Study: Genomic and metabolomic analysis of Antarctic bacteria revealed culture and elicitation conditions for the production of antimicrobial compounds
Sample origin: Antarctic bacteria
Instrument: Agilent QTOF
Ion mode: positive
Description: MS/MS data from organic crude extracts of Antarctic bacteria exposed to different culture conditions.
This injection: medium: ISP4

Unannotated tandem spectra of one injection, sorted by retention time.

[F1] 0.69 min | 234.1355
1. 56.9635, int 100
2. 108.0414, int 84
3. 67.0251, int 79
4. 55.0260, int 74
5. 72.9392, int 65
6. 127.8899, int 48
7. 82.0362, int 48
8. 52.0178, int 48
9. 65.0133, int 42
10. 106.0375, int 39
11. 54.0241, int 37
12. 92.0212, int 37
13. 230.1674, int 34
14. 94.0355, int 21
15. 55.9314, int 15
16. 79.0533, int 12
17. 188.0596, int 5

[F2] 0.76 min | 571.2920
1. 339.1960, int 100
2. 322.1678, int 91
3. 219.0996, int 72
4. 282.1368, int 63
5. 216.0695, int 55
6. 367.1854, int 53
7. 111.0877, int 49
8. 100.0725, int 48
9. 437.2297, int 43
10. 306.1609, int 42
11. 359.2297, int 42
12. 278.1372, int 39
13. 290.1016, int 39
14. 304.1667, int 39
15. 427.2799, int 39
16. 198.0913, int 39
17. 95.0331, int 34
18. 350.1571, int 34

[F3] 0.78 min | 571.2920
1. 339.1995, int 100
2. 321.1853, int 71
3. 352.1729, int 66
4. 337.1292, int 61
5. 250.1191, int 59
6. 167.9693, int 52
7. 303.1732, int 39
8. 456.2471, int 39
9. 296.1541, int 38
10. 195.0771, int 37
11. 196.0959, int 36
12. 267.1282, int 36
13. 324.1404, int 36
14. 224.0820, int 34
15. 350.1846, int 34
16. 351.1793, int 33
17. 373.7059, int 33
18. 438.2324, int 33

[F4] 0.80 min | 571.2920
1. 339.1935, int 100
2. 437.2276, int 49
3. 148.0516, int 39
4. 296.1608, int 35
5. 281.1401, int 31
6. 196.0907, int 23
7. 322.1726, int 21
8. 350.1707, int 21
9. 53.0382, int 19
10. 308.1427, int 19
11. 455.2481, int 18
12. 241.1111, int 18
13. 357.1790, int 17
14. 237.1149, int 16
15. 509.2682, int 16
16. 247.1016, int 16
17. 367.1968, int 15
18. 379.1777, int 15

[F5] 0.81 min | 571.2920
1. 339.1938, int 100
2. 296.1544, int 63
3. 338.7599, int 37
4. 322.1788, int 34
5. 324.1573, int 33
6. 140.0660, int 31
7. 267.1297, int 29
8. 54.9875, int 28
9. 305.1335, int 27
10. 122.0536, int 25
11. 196.0911, int 25
12. 272.0929, int 24
13. 224.1312, int 23
14. 139.9771, int 23
15. 218.1364, int 23
16. 322.2109, int 21
17. 263.1114, int 21
18. 254.1361, int 21

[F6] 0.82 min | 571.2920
1. 367.1915, int 100
2. 94.0600, int 82
3. 339.2043, int 66
4. 139.0363, int 62
5. 163.0714, int 61
6. 269.0972, int 53
7. 137.0681, int 53
8. 165.0938, int 51
9. 251.0943, int 51
10. 332.1425, int 50
11. 219.1062, int 50
12. 437.2327, int 47
13. 86.0962, int 44
14. 326.1537, int 44
15. 152.0677, int 43
16. 236.1308, int 43
17. 153.0727, int 41
18. 438.2361, int 35

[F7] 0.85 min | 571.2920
1. 339.1928, int 100
2. 321.1835, int 61
3. 367.1804, int 54
4. 322.1737, int 39
5. 281.1387, int 35
6. 349.1761, int 35
7. 324.1817, int 34
8. 197.1203, int 33
9. 283.1123, int 29
10. 358.1728, int 28
11. 370.1968, int 26
12. 264.1422, int 25
13. 309.1317, int 25
14. 255.1429, int 25
15. 112.0792, int 24
16. 197.0950, int 23
17. 253.1027, int 23
18. 297.1534, int 22

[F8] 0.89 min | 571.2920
1. 84.0421, int 100
2. 322.1682, int 96
3. 339.1947, int 73
4. 326.1519, int 56
5. 367.1829, int 51
6. 137.0341, int 45
7. 84.0512, int 44
8. 325.2168, int 38
9. 412.1921, int 37
10. 198.0700, int 37
11. 292.1130, int 36
12. 197.8413, int 34
13. 438.2180, int 34
14. 369.1788, int 34
15. 321.2002, int 27
16. 340.2088, int 27
17. 188.0078, int 25
18. 288.1383, int 24

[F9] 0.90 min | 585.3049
1. 339.1987, int 100
2. 58.0274, int 77
3. 254.1399, int 72
4. 408.1967, int 58
5. 322.1624, int 56
6. 113.0138, int 52
7. 101.0577, int 50
8. 340.2061, int 49
9. 470.2579, int 49
10. 261.1194, int 48
11. 97.9860, int 48
12. 181.0892, int 43
13. 331.1762, int 43
14. 235.0781, int 40
15. 324.1470, int 39
16. 221.0439, int 39
17. 278.1528, int 39
18. 455.2370, int 39

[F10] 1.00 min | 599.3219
1. 339.1933, int 100
2. 350.1667, int 46
3. 321.1836, int 40
4. 306.1405, int 40
5. 495.2830, int 35
6. 451.2588, int 35
7. 466.2634, int 33
8. 255.1429, int 33
9. 99.0427, int 32
10. 278.1375, int 31
11. 254.1517, int 29
12. 424.2414, int 26
13. 360.1728, int 25
14. 276.1677, int 25
15. 367.1918, int 25
16. 368.2259, int 25
17. 421.2198, int 24
18. 304.1553, int 23

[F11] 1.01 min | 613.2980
1. 69.0313, int 100
2. 296.1520, int 86
3. 349.1757, int 68
4. 339.1873, int 61
5. 420.2294, int 58
6. 94.0626, int 56
7. 196.0843, int 56
8. 350.1801, int 54
9. 352.1725, int 51
10. 196.1011, int 51
11. 304.1613, int 49
12. 322.1897, int 48
13. 281.1433, int 48
14. 199.1451, int 45
15. 333.1768, int 44
16. 437.2238, int 43
17. 178.0784, int 37
18. 127.0759, int 37

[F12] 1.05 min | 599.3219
1. 339.2000, int 100
2. 322.1712, int 59
3. 169.0760, int 56
4. 304.1562, int 37
5. 97.0618, int 35
6. 321.1875, int 35
7. 211.0985, int 33
8. 279.1321, int 32
9. 398.2185, int 30
10. 139.0813, int 29
11. 177.0757, int 29
12. 278.1434, int 28
13. 437.3396, int 28
14. 253.1109, int 27
15. 455.2461, int 27
16. 323.2188, int 25
17. 325.1471, int 24
18. 370.1897, int 24

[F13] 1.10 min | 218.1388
1. 81.0221, int 100
2. 108.0293, int 70
3. 66.0116, int 66
4. 69.0353, int 64
5. 94.0319, int 50
6. 65.0047, int 44
7. 67.0204, int 39
8. 60.9780, int 34
9. 92.0141, int 32
10. 109.0347, int 30
11. 56.0300, int 28
12. 93.0193, int 28
13. 52.0101, int 27
14. 56.9272, int 26
15. 74.9268, int 25
16. 54.0136, int 24
17. 79.0229, int 22
18. 106.0286, int 18

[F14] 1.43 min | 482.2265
1. 147.0905, int 100
2. 130.0626, int 15
3. 148.0928, int 13
4. 144.0795, int 8

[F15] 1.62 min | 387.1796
1. 105.0563, int 100
2. 77.0282, int 39
3. 79.0451, int 37
4. 103.0415, int 13
5. 91.0422, int 9
6. 106.0592, int 8
7. 57.0254, int 7
8. 93.0598, int 6
9. 78.0318, int 5
10. 98.0790, int 4

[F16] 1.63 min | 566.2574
1. 105.0578, int 100
2. 85.0192, int 28
3. 93.0591, int 18
4. 57.0278, int 13
5. 83.0406, int 13
6. 106.0613, int 12
7. 61.0195, int 12
8. 121.0475, int 11
9. 77.0287, int 11
10. 69.0276, int 10
11. 154.0459, int 5
12. 55.0473, int 5
13. 91.0434, int 5

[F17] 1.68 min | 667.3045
1. 326.1422, int 100
2. 150.0515, int 92
3. 86.0965, int 82
4. 205.0952, int 80
5. 233.0900, int 72
6. 273.0815, int 65
7. 483.1803, int 50
8. 484.1920, int 47
9. 372.1487, int 47
10. 334.1313, int 46
11. 227.0811, int 37
12. 322.1671, int 33
13. 151.0532, int 28
14. 152.0291, int 24
15. 151.0410, int 23
16. 373.1449, int 23
17. 327.1423, int 22
18. 441.1996, int 22

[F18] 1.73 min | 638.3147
1. 341.1440, int 100
2. 242.0778, int 66
3. 295.1387, int 49
4. 154.0484, int 31
5. 454.1921, int 28
6. 342.1487, int 26
7. 119.0480, int 22
8. 243.0794, int 19
9. 279.1341, int 18
10. 225.0803, int 17
11. 350.1583, int 17
12. 281.1332, int 16
13. 72.0778, int 14
14. 112.0334, int 13
15. 86.0942, int 12
16. 323.1402, int 12
17. 455.1987, int 11
18. 140.0655, int 11

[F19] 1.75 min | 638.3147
1. 341.1429, int 100
2. 242.0770, int 72
3. 295.1392, int 61
4. 154.0460, int 45
5. 454.1919, int 30
6. 455.1907, int 24
7. 343.1451, int 20
8. 243.0760, int 20
9. 273.1554, int 20
10. 166.0839, int 19
11. 202.0845, int 17
12. 174.0891, int 15
13. 119.0483, int 12
14. 140.0674, int 12
15. 342.1439, int 11
16. 263.0937, int 10
17. 154.0658, int 10
18. 241.0890, int 9

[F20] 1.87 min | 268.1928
1. 77.0294, int 100
2. 118.0505, int 91
3. 167.0515, int 80
4. 168.0590, int 73
5. 80.0393, int 63
6. 117.0433, int 56
7. 107.0455, int 55
8. 51.0171, int 45
9. 91.0451, int 44
10. 66.0382, int 40
11. 128.0428, int 35
12. 53.0319, int 34
13. 130.0493, int 33
14. 127.0365, int 32
15. 139.0358, int 29
16. 183.0707, int 26
17. 120.0477, int 22
18. 166.0426, int 21

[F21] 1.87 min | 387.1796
1. 105.0569, int 100
2. 77.0296, int 60
3. 79.0442, int 48
4. 106.0596, int 17
5. 103.0427, int 17
6. 91.0415, int 8
7. 92.0481, int 5
8. 57.0268, int 5

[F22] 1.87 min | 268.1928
1. 167.0543, int 100
2. 118.0510, int 73
3. 168.0610, int 59
4. 65.0302, int 30
5. 166.0428, int 30
6. 117.0403, int 28
7. 92.0390, int 26
8. 119.0567, int 22
9. 66.0374, int 22
10. 107.0473, int 21
11. 130.0495, int 21
12. 154.0469, int 18
13. 80.0408, int 18
14. 140.0293, int 17
15. 141.0499, int 16
16. 93.0441, int 16
17. 75.0149, int 15
18. 115.0421, int 15

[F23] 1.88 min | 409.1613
1. 170.0768, int 100
2. 208.0698, int 65
3. 130.0627, int 48
4. 121.0560, int 34
5. 197.0826, int 24
6. 179.0458, int 23
7. 92.0373, int 23
8. 77.0287, int 15
9. 168.0757, int 14
10. 167.0583, int 11

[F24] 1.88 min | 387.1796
1. 105.0571, int 100
2. 77.0295, int 57
3. 79.0439, int 44
4. 103.0425, int 18
5. 65.0295, int 12
6. 91.0434, int 7
7. 80.0492, int 6
8. 104.0458, int 6
9. 106.0600, int 6
10. 51.0188, int 4
11. 85.0162, int 4

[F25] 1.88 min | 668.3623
1. 350.1670, int 100
2. 237.0932, int 50
3. 269.0914, int 40
4. 308.1244, int 38
5. 412.1301, int 38
6. 449.2225, int 38
7. 112.0217, int 37
8. 209.0628, int 36
9. 359.1099, int 28
10. 418.1854, int 28
11. 313.1249, int 27
12. 260.0592, int 25
13. 70.0580, int 25
14. 94.0505, int 23
15. 307.1262, int 23
16. 407.1692, int 22
17. 138.0366, int 22
18. 216.0406, int 22

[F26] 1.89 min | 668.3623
1. 449.2646, int 100
2. 350.2013, int 85
3. 308.1564, int 81
4. 412.1789, int 70
5. 449.2916, int 62
6. 438.2027, int 48
7. 237.1233, int 46
8. 315.1276, int 36
9. 309.1573, int 34
10. 295.1466, int 33
11. 269.1221, int 33
12. 281.1403, int 32
13. 112.0356, int 30
14. 70.0680, int 29
15. 348.1922, int 28
16. 349.1872, int 26
17. 253.1433, int 26
18. 192.0920, int 26

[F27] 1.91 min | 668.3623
1. 350.1743, int 100
2. 449.2288, int 52
3. 307.1312, int 45
4. 308.1328, int 44
5. 412.1423, int 41
6. 209.0668, int 41
7. 269.0992, int 40
8. 70.0574, int 34
9. 281.1203, int 33
10. 237.1001, int 33
11. 112.0244, int 31
12. 315.1003, int 29
13. 216.0406, int 28
14. 253.1366, int 28
15. 406.1815, int 24
16. 419.1862, int 24
17. 309.1242, int 24
18. 456.1614, int 21

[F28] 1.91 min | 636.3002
1. 295.1085, int 100
2. 242.0526, int 60
3. 341.1128, int 47
4. 72.0749, int 39
5. 119.0386, int 32
6. 452.1374, int 31
7. 174.0709, int 28
8. 202.0632, int 20
9. 296.1139, int 18
10. 62.9722, int 16
11. 243.0590, int 14
12. 211.0127, int 13
13. 169.0775, int 12
14. 86.0888, int 12
15. 297.1159, int 11
16. 122.0442, int 10
17. 453.1527, int 10
18. 198.0239, int 9

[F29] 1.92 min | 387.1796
1. 105.0582, int 100
2. 77.0299, int 53
3. 79.0456, int 50
4. 103.0421, int 22
5. 91.0428, int 11
6. 106.0609, int 11
7. 51.0166, int 6
8. 93.0595, int 4

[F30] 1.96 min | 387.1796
1. 105.0576, int 100
2. 77.0296, int 57
3. 79.0443, int 37
4. 103.0437, int 14
5. 91.0439, int 9
6. 106.0609, int 9
7. 93.0588, int 7

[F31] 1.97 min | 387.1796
1. 105.0578, int 100
2. 79.0454, int 37
3. 77.0293, int 35
4. 103.0431, int 19
5. 91.0442, int 10
6. 106.0598, int 9

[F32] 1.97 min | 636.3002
1. 295.1060, int 100
2. 242.0481, int 100
3. 86.0864, int 64
4. 72.0717, int 34
5. 341.1103, int 33
6. 342.1092, int 33
7. 223.0574, int 31
8. 224.0372, int 27
9. 119.0357, int 26
10. 452.1339, int 25
11. 296.1086, int 22
12. 273.1362, int 21
13. 304.0865, int 19
14. 323.0963, int 19
15. 243.0569, int 18
16. 453.1244, int 17
17. 174.0736, int 15
18. 192.9030, int 15

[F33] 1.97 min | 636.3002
1. 295.1085, int 100
2. 341.0983, int 50
3. 72.0723, int 35
4. 119.0359, int 30
5. 140.0517, int 28
6. 242.0531, int 23
7. 224.0420, int 18
8. 452.1226, int 17
9. 296.1202, int 14
10. 202.0668, int 14
11. 322.0896, int 10
12. 424.1266, int 10
13. 174.0715, int 9
14. 84.0339, int 9
15. 241.0836, int 8
16. 293.9053, int 8
17. 280.0775, int 8
18. 277.0934, int 8

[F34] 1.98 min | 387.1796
1. 105.0577, int 100
2. 77.0295, int 64
3. 79.0451, int 34
4. 103.0410, int 22
5. 91.0433, int 12
6. 106.0578, int 6
7. 104.0443, int 5

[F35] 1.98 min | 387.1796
1. 105.0591, int 100
2. 79.0455, int 47
3. 77.0307, int 33
4. 103.0431, int 17
5. 106.0611, int 12
6. 78.0350, int 10
7. 88.0122, int 7
8. 69.0255, int 6
9. 51.0166, int 5

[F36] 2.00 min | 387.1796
1. 105.0874, int 100
2. 77.0511, int 46
3. 79.0671, int 44
4. 103.0711, int 19
5. 91.0676, int 11
6. 106.0901, int 8
7. 78.0556, int 6
8. 51.0310, int 4

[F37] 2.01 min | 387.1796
1. 105.0872, int 100
2. 77.0513, int 42
3. 79.0669, int 41
4. 103.0712, int 14
5. 91.0700, int 9
6. 106.0918, int 7

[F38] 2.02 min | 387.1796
1. 105.0879, int 100
2. 77.0521, int 65
3. 79.0680, int 53
4. 103.0722, int 28
5. 91.0687, int 13
6. 104.0760, int 9
7. 51.0325, int 7
8. 106.0933, int 6
9. 80.0725, int 5
10. 78.0556, int 5

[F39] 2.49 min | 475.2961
1. 57.0793, int 100
2. 77.0514, int 23
3. 251.0872, int 14
4. 91.0685, int 13
5. 153.0935, int 9
6. 147.1407, int 7
7. 95.0648, int 7
8. 175.0428, int 6
9. 215.0624, int 6
10. 78.0544, int 5
11. 152.0869, int 5
12. 233.0769, int 4

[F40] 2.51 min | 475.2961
1. 57.0792, int 100
2. 77.0515, int 56
3. 251.0900, int 11
4. 91.0686, int 10
5. 153.0961, int 9
6. 58.0845, int 8
7. 152.0874, int 7
8. 55.0630, int 7
9. 147.1414, int 6
10. 175.0485, int 4
11. 78.0532, int 4
12. 119.1079, int 4

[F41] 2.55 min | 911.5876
1. 795.5392, int 100
2. 911.5769, int 84
3. 823.5271, int 36
4. 796.5436, int 36
5. 281.1401, int 24
6. 437.2311, int 23
7. 797.5341, int 21
8. 778.5029, int 18
9. 553.2828, int 16
10. 420.2060, int 15
11. 867.5534, int 15
12. 554.2902, int 15
13. 393.1999, int 14
14. 708.4897, int 14
15. 777.5314, int 14
16. 179.0819, int 12
17. 679.4926, int 12
18. 779.4940, int 12

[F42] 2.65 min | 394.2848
1. 184.0789, int 100
2. 107.0477, int 83
3. 93.0467, int 82
4. 55.0488, int 73
5. 183.0694, int 46
6. 134.0341, int 27
7. 120.0669, int 25
8. 80.0393, int 24
9. 92.0374, int 23
10. 181.0607, int 22
11. 65.0330, int 22
12. 106.0399, int 18
13. 166.0426, int 17
14. 133.0209, int 16
15. 156.0587, int 16
16. 167.0550, int 15
17. 83.0786, int 12
18. 108.0544, int 12

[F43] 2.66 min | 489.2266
1. 105.0693, int 100
2. 77.0369, int 14
3. 106.0714, int 11
4. 79.0530, int 10
5. 103.0542, int 9
6. 91.0533, int 7
7. 119.0472, int 6

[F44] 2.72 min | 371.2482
1. 339.1854, int 100
2. 340.1880, int 35
3. 157.0872, int 15
4. 184.1099, int 13
5. 182.0961, int 10
6. 158.0969, int 8
7. 325.1668, int 7

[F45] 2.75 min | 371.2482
1. 339.1856, int 100
2. 340.1888, int 26
3. 157.0867, int 12
4. 184.1128, int 12
5. 182.0966, int 8
6. 325.1649, int 8
7. 158.0951, int 4

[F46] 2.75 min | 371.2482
1. 339.1849, int 100
2. 184.1084, int 23
3. 157.0873, int 23
4. 340.1859, int 22
5. 325.1662, int 13
6. 182.0956, int 7
7. 326.1686, int 7
8. 158.0955, int 6
9. 185.1135, int 6
10. 341.1945, int 6
11. 156.0797, int 5
12. 181.0921, int 4
13. 323.1465, int 4

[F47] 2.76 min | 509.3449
1. 118.0180, int 100
2. 57.0448, int 71
3. 198.0468, int 54
4. 130.0137, int 37
5. 182.0168, int 33
6. 70.0432, int 27
7. 394.0701, int 21
8. 341.0602, int 17
9. 316.0554, int 15
10. 313.0517, int 13
11. 329.0566, int 11
12. 165.0070, int 11
13. 271.0161, int 10
14. 149.0354, int 9
15. 158.0312, int 9

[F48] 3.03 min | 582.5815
1. 57.0808, int 100
2. 70.0783, int 80
3. 88.0921, int 68
4. 71.0989, int 63
5. 85.1163, int 22
6. 55.0659, int 21
7. 102.1112, int 14
8. 95.1035, int 12
9. 69.0810, int 12
10. 67.0669, int 12
11. 73.0431, int 10
12. 311.3482, int 8
13. 106.1045, int 8
14. 81.0863, int 8
15. 83.1008, int 7
16. 97.1199, int 7
17. 58.0835, int 6
18. 158.1197, int 5

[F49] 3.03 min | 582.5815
1. 57.0796, int 100
2. 70.0772, int 43
3. 71.0980, int 22
4. 88.0920, int 16
5. 55.0630, int 14
6. 102.1107, int 14
7. 69.0799, int 10
8. 58.0810, int 7
9. 106.1032, int 7
10. 89.0944, int 6
11. 85.1153, int 6
12. 199.1659, int 5
13. 81.0838, int 5
14. 95.0994, int 5
15. 71.0813, int 5

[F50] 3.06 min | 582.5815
1. 57.0807, int 100
2. 70.0793, int 43
3. 88.0926, int 32
4. 71.0999, int 24
5. 55.0639, int 12
6. 102.1101, int 11
7. 85.1185, int 10
8. 58.0837, int 10
9. 69.0824, int 9
10. 73.0420, int 7
11. 97.1200, int 7
12. 60.0555, int 7
13. 72.1033, int 6
14. 56.0670, int 6
15. 67.0662, int 5
